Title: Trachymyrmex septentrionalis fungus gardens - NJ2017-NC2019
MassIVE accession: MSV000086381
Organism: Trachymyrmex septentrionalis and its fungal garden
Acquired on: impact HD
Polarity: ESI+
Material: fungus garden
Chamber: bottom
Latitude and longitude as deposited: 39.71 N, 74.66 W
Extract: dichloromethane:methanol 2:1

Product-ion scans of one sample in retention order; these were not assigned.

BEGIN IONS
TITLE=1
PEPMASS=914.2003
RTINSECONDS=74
644.0104 15
323.1461 1
295.1355 2
295.1057 2
294.1629 17
293.1611 100
291.1424 7
291.1070 1
END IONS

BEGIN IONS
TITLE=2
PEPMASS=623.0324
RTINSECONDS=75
623.0316 100
559.0186 4
558.0156 32
541.0083 11
540.0046 90
478.9854 5
477.9854 39
475.9906 22
457.9803 7
455.9836 20
415.9664 14
413.9710 15
395.9583 4
393.9641 25
373.9569 4
353.9482 4
351.9532 10
333.9412 5
331.9447 12
329.9474 5
291.9269 4
290.9167 5
289.9313 7
287.9358 4
269.9248 5
125.9664 4
END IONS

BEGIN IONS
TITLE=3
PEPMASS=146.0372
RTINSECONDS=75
146.0369 100
129.0266 2
128.0237 8
118.0382 6
117.0310 10
105.0159 2
104.0216 6
103.0281 1
95.0212 1
91.0242 13
81.0010 1
77.0073 4
65.0060 1
END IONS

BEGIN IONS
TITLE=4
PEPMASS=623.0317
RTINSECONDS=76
623.0319 100
558.0145 35
541.0048 9
540.0043 96
478.9862 5
477.9854 40
475.9902 23
457.9804 7
455.9825 19
415.9672 13
413.9707 14
395.9580 4
393.9639 25
373.9554 5
353.9450 5
351.9502 11
333.9390 4
331.9429 12
329.9478 5
309.9398 4
291.9271 4
290.9160 5
289.9317 8
287.9353 4
274.9201 4
269.9238 5
125.9660 4
END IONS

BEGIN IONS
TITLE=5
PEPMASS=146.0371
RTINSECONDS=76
146.0371 100
129.0262 1
128.0247 8
119.0427 1
118.0381 9
117.0314 7
105.0167 2
104.0215 8
95.0215 1
94.0363 1
91.0245 16
89.0075 1
77.0060 3
65.0040 1
END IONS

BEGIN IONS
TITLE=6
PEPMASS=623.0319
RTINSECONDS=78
623.0312 98
559.0194 4
558.0154 33
541.0074 10
540.0038 100
477.9861 37
475.9898 22
457.9807 6
455.9818 18
415.9658 13
413.9696 15
395.9589 4
393.9629 23
353.9495 4
351.9510 9
333.9405 4
331.9448 12
329.9497 4
291.9258 4
290.9146 4
289.9313 7
287.9354 4
END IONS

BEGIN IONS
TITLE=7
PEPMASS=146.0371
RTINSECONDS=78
146.0370 100
129.0239 2
128.0246 7
118.0395 4
117.0315 11
105.0163 2
104.0219 6
95.0186 1
92.0227 1
91.0246 11
89.0088 1
81.0016 1
78.9634 1
78.0109 1
77.0070 4
65.0026 1
END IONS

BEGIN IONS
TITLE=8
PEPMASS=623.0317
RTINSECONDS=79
623.0325 100
558.0163 31
541.0074 10
540.0048 95
478.9810 4
477.9859 38
475.9896 21
457.9799 7
455.9829 19
415.9667 13
413.9706 16
395.9608 5
393.9641 22
373.9576 4
353.9473 5
351.9513 8
333.9411 4
331.9441 11
329.9501 4
291.9284 5
290.9171 4
289.9316 7
269.9225 4
END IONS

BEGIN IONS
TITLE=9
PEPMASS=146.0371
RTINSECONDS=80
146.0372 100
129.0281 1
128.0243 10
119.0427 2
118.0384 8
117.0306 9
105.0180 2
104.0213 7
95.0218 3
94.0341 1
92.0267 1
91.0244 13
78.0136 1
77.0072 3
65.0057 1
END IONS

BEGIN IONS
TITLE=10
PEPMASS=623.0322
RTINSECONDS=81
623.0316 100
558.0157 32
541.0062 9
540.0046 92
477.9852 37
475.9902 22
457.9786 5
455.9831 18
415.9675 12
413.9713 13
395.9604 4
393.9638 22
373.9568 4
353.9478 5
351.9525 8
333.9412 4
331.9440 13
329.9490 5
291.9279 4
289.9319 6
287.9362 4
269.9242 5
125.9665 4
END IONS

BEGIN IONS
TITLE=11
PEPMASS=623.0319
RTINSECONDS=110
623.0320 100
558.0158 32
541.0056 11
540.0041 94
478.9850 4
477.9852 38
475.9904 24
457.9785 7
455.9828 20
415.9665 13
413.9709 15
395.9592 4
393.9640 25
373.9567 4
353.9482 5
351.9524 8
331.9435 13
329.9487 4
311.9370 4
291.9258 4
289.9308 8
287.9370 4
269.9252 4
125.9663 4
END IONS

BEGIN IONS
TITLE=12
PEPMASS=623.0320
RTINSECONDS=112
623.0314 100
559.0179 4
558.0156 31
541.0075 11
540.0040 99
478.9800 5
477.9853 41
475.9895 24
457.9803 6
455.9828 20
415.9662 14
413.9711 15
395.9605 4
393.9647 23
391.9681 4
373.9566 5
353.9460 4
351.9514 10
333.9407 4
331.9443 12
291.9264 4
290.9156 4
289.9310 9
287.9365 4
269.9215 4
125.9659 4
END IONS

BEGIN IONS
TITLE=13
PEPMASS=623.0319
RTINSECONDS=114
623.0319 100
559.0195 5
558.0144 32
541.0060 8
540.0044 95
478.9853 5
477.9851 40
475.9895 23
457.9805 6
455.9828 19
415.9670 15
413.9698 14
393.9641 22
353.9485 5
351.9525 10
333.9404 5
331.9441 11
311.9380 4
290.9172 5
289.9313 6
287.9351 4
269.9239 5
125.9663 4
END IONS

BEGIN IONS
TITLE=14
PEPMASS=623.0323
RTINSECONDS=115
623.0313 100
559.0170 4
558.0145 30
541.0065 11
540.0040 95
478.9853 4
477.9854 39
475.9896 23
457.9781 7
455.9839 20
415.9673 16
413.9720 15
395.9600 4
393.9641 24
373.9575 5
353.9476 4
351.9511 9
333.9395 4
331.9446 12
329.9470 4
311.9368 4
291.9273 5
290.9162 5
289.9317 7
287.9355 4
269.9238 5
125.9659 4
END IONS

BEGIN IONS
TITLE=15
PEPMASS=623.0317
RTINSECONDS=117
623.0319 100
558.0156 30
541.0070 9
540.0040 95
478.9865 5
477.9857 39
475.9904 22
457.9786 7
455.9833 20
415.9667 15
413.9710 14
395.9612 5
393.9641 24
373.9580 4
353.9469 4
351.9516 10
349.9547 4
331.9441 12
311.9370 4
291.9262 5
290.9154 4
289.9311 6
269.9248 4
125.9664 4
END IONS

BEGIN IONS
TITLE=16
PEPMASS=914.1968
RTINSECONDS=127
645.0145 5
644.0121 33
295.1723 9
295.1447 5
295.1041 6
294.1640 17
293.1613 100
293.0892 28
291.1406 5
END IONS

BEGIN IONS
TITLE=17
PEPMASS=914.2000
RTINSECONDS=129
645.0110 6
644.0141 29
622.0305 2
295.1741 3
294.1649 17
294.0919 11
293.1611 100
293.1245 6
293.0879 39
291.1437 7
END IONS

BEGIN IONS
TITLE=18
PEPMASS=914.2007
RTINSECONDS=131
645.0067 6
644.0094 30
622.0318 3
295.1033 3
294.1642 23
294.0915 7
293.1612 100
293.0879 42
291.1460 10
291.1045 3
END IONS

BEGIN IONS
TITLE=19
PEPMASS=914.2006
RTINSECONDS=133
645.0125 6
644.0135 21
297.1160 5
295.1025 4
294.1654 23
294.0932 13
293.1606 100
293.1269 4
293.0884 80
291.1491 6
291.1074 3
END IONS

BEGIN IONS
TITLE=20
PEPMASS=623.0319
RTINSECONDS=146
623.0317 100
558.0154 32
541.0063 10
540.0046 94
477.9852 36
475.9895 21
457.9785 6
455.9832 19
415.9680 14
413.9704 15
395.9607 4
393.9636 21
373.9565 5
353.9477 4
351.9521 9
333.9421 4
331.9454 12
291.9274 4
290.9158 4
289.9308 8
287.9355 5
269.9230 4
END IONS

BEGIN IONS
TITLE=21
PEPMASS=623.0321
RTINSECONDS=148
623.0323 100
559.0222 4
558.0146 31
541.0070 11
540.0040 93
478.9812 4
477.9861 36
475.9900 21
457.9781 5
455.9828 18
415.9671 15
413.9712 16
395.9601 4
393.9637 24
373.9559 5
353.9475 5
351.9508 10
333.9398 4
331.9442 11
292.9107 4
291.9270 4
290.9160 5
289.9306 7
269.9249 5
END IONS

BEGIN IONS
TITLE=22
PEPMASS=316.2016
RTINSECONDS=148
316.1992 16
300.1488 4
199.0586 4
195.1037 4
157.0820 5
145.0786 3
128.0807 12
125.0380 3
124.0939 6
123.0910 34
121.0404 3
115.0124 5
109.0368 7
105.0412 3
102.0630 100
86.0667 4
84.0490 15
81.0379 6
END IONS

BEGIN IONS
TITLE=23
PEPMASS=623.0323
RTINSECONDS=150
623.0317 100
559.0197 4
558.0146 29
541.0060 11
540.0038 95
478.9825 4
477.9863 38
475.9904 23
457.9774 6
455.9824 21
415.9670 14
413.9712 15
395.9605 5
393.9647 23
353.9484 5
352.9346 4
351.9507 9
333.9408 4
331.9444 12
329.9490 5
290.9155 5
289.9327 6
287.9366 4
269.9252 4
END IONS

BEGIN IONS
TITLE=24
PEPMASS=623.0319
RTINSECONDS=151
623.0320 100
558.0151 29
541.0067 12
540.0040 88
477.9861 33
475.9900 22
457.9779 6
455.9830 17
415.9668 12
413.9707 13
393.9655 21
353.9464 4
351.9519 9
331.9450 10
329.9508 4
291.9266 4
289.9308 6
287.9341 4
269.9242 4
END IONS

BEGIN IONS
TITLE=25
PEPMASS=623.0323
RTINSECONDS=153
623.0312 100
559.0158 4
558.0148 28
541.0076 10
540.0042 90
477.9850 35
475.9899 18
457.9787 6
455.9828 16
415.9667 14
413.9702 11
393.9637 21
351.9506 6
331.9446 10
329.9476 4
291.9275 5
289.9315 6
END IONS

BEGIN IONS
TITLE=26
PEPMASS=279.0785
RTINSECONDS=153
279.0788 12
214.0999 2
213.0960 21
206.0228 3
205.0276 3
204.0260 57
196.0692 2
188.0096 1
187.0185 1
186.0137 32
157.9862 1
156.9914 3
155.9892 43
125.0644 4
125.0472 3
124.0615 100
123.0526 2
122.0452 8
110.0324 4
109.0207 5
108.0169 55
107.0336 1
95.0302 3
93.0282 2
92.0199 24
81.0129 1
80.0182 2
65.0049 3
END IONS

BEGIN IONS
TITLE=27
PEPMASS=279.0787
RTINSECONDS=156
279.0779 12
214.1016 2
213.0969 21
206.0234 2
205.0297 4
204.0261 47
196.0694 2
187.0160 2
186.0138 25
156.9918 2
155.9896 38
125.0641 5
125.0461 3
124.0616 100
123.0529 3
122.0457 9
110.0333 4
109.0205 3
108.0170 64
107.0329 3
96.0385 1
95.0317 5
93.0248 2
92.0198 29
81.0142 2
80.0180 2
68.0159 1
65.0053 1
END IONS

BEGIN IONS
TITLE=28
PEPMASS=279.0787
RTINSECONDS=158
279.0778 9
214.0988 2
213.0964 20
206.0240 2
205.0285 3
204.0257 45
196.0686 1
187.0166 1
186.0139 26
157.9851 1
156.9928 2
155.9892 38
125.0638 6
125.0460 3
124.0614 100
123.0534 4
122.0454 8
110.0321 3
109.0207 3
108.0168 61
107.0325 2
96.0370 1
95.0305 5
93.0264 3
92.0199 30
81.0135 1
65.0047 2
END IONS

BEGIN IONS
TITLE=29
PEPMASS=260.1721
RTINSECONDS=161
260.1704 10
201.0932 15
177.0229 3
175.0576 3
173.0777 3
157.0789 3
153.0704 4
149.0762 3
147.0560 4
145.0813 4
144.0769 7
129.0538 4
123.0549 5
117.0434 3
111.0520 6
109.0741 7
107.0603 5
105.0422 5
103.0255 3
93.0409 5
87.0036 3
84.9976 100
79.0227 4
71.0533 3
END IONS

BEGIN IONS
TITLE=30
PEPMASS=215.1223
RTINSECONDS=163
215.1206 14
167.0399 6
156.0864 4
155.0846 100
154.0997 19
145.0773 4
142.0547 3
131.0621 4
128.0370 4
127.0879 3
119.0598 7
117.0444 4
113.0693 4
109.0747 10
105.0434 8
99.0162 12
97.0351 3
96.0577 3
95.0556 31
95.0207 10
93.0394 4
91.0238 8
85.0097 10
79.0228 4
71.0164 5
70.9800 15
69.0360 7
67.0214 11
END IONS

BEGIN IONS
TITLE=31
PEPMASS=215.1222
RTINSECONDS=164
215.1229 20
185.0509 9
181.9888 13
167.0395 12
163.9766 6
156.0897 8
155.0850 100
154.1011 29
140.0253 12
137.0735 9
129.0461 7
126.1019 10
119.9802 9
119.0589 10
109.0734 15
99.0150 13
95.0561 20
93.0410 8
91.0240 9
85.0079 7
84.9277 7
81.0385 9
81.0016 12
79.0228 9
71.0166 8
70.9796 9
69.0367 7
67.0200 10
END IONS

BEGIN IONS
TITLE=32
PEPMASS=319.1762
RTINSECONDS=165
301.1860 52
300.1843 100
288.1870 32
265.1227 26
258.1329 39
245.0971 25
215.1122 32
208.1176 24
205.0690 34
201.0713 24
197.1167 32
193.0884 32
179.0285 28
169.0804 38
165.0724 36
163.0906 27
161.0762 38
159.0940 35
157.0774 28
155.0626 46
149.0721 45
143.0637 25
133.0776 46
131.0587 25
123.0560 25
119.0594 39
93.0404 33
87.0110 25
END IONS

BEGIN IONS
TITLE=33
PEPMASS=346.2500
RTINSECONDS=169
328.2377 37
310.2267 21
292.2164 12
271.1982 19
270.1935 97
268.2149 26
253.1869 16
252.1809 100
250.2030 12
242.1606 7
237.1506 6
234.1693 6
225.1371 13
184.1142 21
183.0964 8
182.1339 11
153.0689 6
149.0742 13
121.0749 6
120.0562 6
119.0583 9
115.0473 6
109.0360 7
107.0580 10
105.0433 7
93.0412 8
86.0661 16
81.0378 6
END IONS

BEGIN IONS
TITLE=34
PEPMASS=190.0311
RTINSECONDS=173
190.0312 53
173.0220 8
172.0188 100
145.0232 4
144.0219 51
132.0186 4
128.0248 13
119.0580 3
117.0371 3
116.0226 41
115.0262 2
105.0423 3
93.0048 3
89.0090 9
END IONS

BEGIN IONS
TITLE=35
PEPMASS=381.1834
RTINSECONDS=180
381.1817 100
379.1988 24
379.1668 56
363.1684 12
345.1587 12
301.1696 20
299.1520 16
283.1564 12
281.1414 14
277.1352 12
269.1398 13
257.1761 21
243.1217 22
225.1100 13
215.1252 14
209.1151 12
201.1085 15
197.1144 16
187.0917 28
185.0778 16
173.0762 15
171.0969 19
169.0813 13
161.0740 14
157.0801 14
145.0770 11
123.0550 16
107.0580 18
END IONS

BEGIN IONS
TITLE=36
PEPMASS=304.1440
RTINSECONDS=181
288.1745 2
287.1718 19
286.1682 100
271.1432 2
240.1596 3
226.1428 1
212.1260 3
185.1000 4
184.0932 7
END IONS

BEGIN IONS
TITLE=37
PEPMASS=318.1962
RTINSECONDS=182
318.1961 100
302.1898 1
301.1883 6
300.1852 29
287.1762 1
285.1607 1
272.1527 1
270.1925 1
252.1816 1
217.1287 1
216.1227 1
212.1285 1
199.1168 3
198.1101 4
170.0779 1
END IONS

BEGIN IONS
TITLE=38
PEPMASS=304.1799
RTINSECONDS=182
304.1794 19
288.1766 2
287.1725 18
286.1684 100
271.1447 2
185.1004 5
184.0924 6
133.0765 1
END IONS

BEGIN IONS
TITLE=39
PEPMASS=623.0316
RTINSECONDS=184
623.0319 100
558.0148 26
541.0056 9
540.0038 90
477.9856 37
475.9899 20
457.9792 6
455.9828 17
415.9660 12
413.9710 11
395.9608 4
393.9642 18
373.9559 4
353.9461 4
351.9518 7
331.9435 10
290.9159 4
289.9316 8
287.9366 4
269.9245 4
125.9658 5
END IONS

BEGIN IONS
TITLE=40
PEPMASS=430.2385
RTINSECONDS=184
430.2371 9
428.2218 2
427.2245 2
387.1745 1
298.1897 2
243.1238 1
242.1245 6
218.1144 2
217.1089 13
216.1064 100
176.0728 5
167.0838 1
161.0754 1
160.0472 3
159.0437 32
147.0918 1
135.0558 1
124.0955 2
123.0909 15
115.0125 9
103.0680 2
102.0628 5
99.0155 5
95.0559 2
93.0392 1
84.0497 3
81.0389 2
79.0232 1
END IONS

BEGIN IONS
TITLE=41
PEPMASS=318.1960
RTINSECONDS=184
318.1963 100
316.1823 1
301.1863 5
300.1842 23
287.1768 2
272.1505 1
237.1485 1
217.1282 1
216.1211 1
213.1080 1
199.1196 2
198.1082 3
195.0973 1
187.0577 1
185.1159 1
181.0799 1
171.0915 1
171.0602 1
169.0799 1
159.0966 1
157.0774 1
147.0927 1
146.0953 1
135.0579 1
131.0626 1
131.0227 1
125.0681 1
107.0581 1
END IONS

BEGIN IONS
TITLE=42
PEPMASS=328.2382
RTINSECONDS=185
328.2404 22
310.2257 33
300.1846 39
292.2148 34
271.1950 12
270.1930 97
268.2124 44
253.1860 13
252.1821 82
251.1134 15
250.2048 15
234.1703 13
233.1013 54
187.0934 19
184.1127 19
173.0752 13
167.0854 28
166.1027 15
159.0972 13
159.0598 13
149.0732 23
137.0362 100
133.0765 12
125.0355 16
123.0543 13
109.0368 21
107.0578 20
105.0413 13
END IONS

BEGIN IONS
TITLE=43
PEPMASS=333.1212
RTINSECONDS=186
333.1199 27
331.1984 7
315.1503 6
301.1857 6
298.1681 26
269.1411 7
252.1594 9
227.0902 10
225.1105 7
208.0855 12
207.0815 100
197.0793 6
189.0743 11
185.1130 7
183.0599 5
173.0740 5
171.0954 6
171.0608 5
169.0820 6
155.0628 5
147.0566 7
145.0784 7
143.0622 6
131.0602 6
119.0596 5
107.0589 5
95.0568 5
81.0392 5
END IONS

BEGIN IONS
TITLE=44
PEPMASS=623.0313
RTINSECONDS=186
623.0314 100
558.0148 27
541.0067 9
540.0040 93
477.9858 34
475.9894 19
457.9791 6
455.9823 16
415.9675 11
413.9708 12
393.9636 20
351.9527 7
333.9383 4
333.1203 7
331.9456 10
289.9305 6
END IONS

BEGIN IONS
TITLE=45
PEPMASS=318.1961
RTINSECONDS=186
318.1960 100
302.1937 1
301.1884 8
300.1854 33
287.1770 2
285.1585 1
272.1525 1
240.1582 1
217.1267 1
216.1221 1
199.1167 3
198.1092 3
197.1125 1
171.0929 1
159.0956 1
143.0608 1
END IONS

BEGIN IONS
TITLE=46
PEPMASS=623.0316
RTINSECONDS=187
623.0316 100
558.0143 28
541.0067 8
540.0039 88
478.9838 4
477.9859 31
475.9891 15
457.9798 5
455.9814 17
415.9663 10
413.9714 11
395.9602 4
393.9634 17
353.9478 4
351.9509 8
331.9448 8
290.9161 4
289.9325 5
END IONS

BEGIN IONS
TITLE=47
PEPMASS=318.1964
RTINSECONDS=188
318.1959 16
302.1927 2
301.1875 16
300.1844 100
199.1181 3
198.1090 4
END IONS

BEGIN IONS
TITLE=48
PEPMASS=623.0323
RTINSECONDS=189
623.0313 100
558.0146 30
541.0042 11
540.0037 96
478.9853 4
477.9864 39
475.9891 22
457.9802 7
455.9832 19
415.9661 13
413.9711 15
395.9602 4
393.9635 24
391.9688 4
373.9568 5
353.9460 4
351.9524 8
333.9394 4
331.9443 12
291.9269 4
290.9160 4
289.9319 6
287.9352 4
125.9673 4
END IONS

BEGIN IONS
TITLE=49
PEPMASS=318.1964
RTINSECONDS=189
318.1960 10
302.1896 3
301.1877 18
300.1847 100
299.1527 1
285.1621 1
199.1200 2
198.1106 4
159.0950 2
145.0777 1
131.0609 1
105.0424 1
END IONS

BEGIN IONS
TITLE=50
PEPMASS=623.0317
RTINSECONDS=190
623.0317 100
558.0152 28
541.0079 10
540.0038 94
477.9857 35
475.9901 21
457.9797 6
455.9830 17
415.9651 13
413.9710 13
393.9644 23
353.9453 4
351.9515 9
331.9435 10
329.9488 4
291.9271 5
290.9157 5
289.9308 6
END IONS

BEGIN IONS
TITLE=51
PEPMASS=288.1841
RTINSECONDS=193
288.1838 100
273.1609 1
258.1341 1
228.1589 1
200.1259 1
188.1216 1
188.0548 1
187.1151 4
186.1090 11
174.1081 1
173.0977 1
172.0912 1
131.0588 1
END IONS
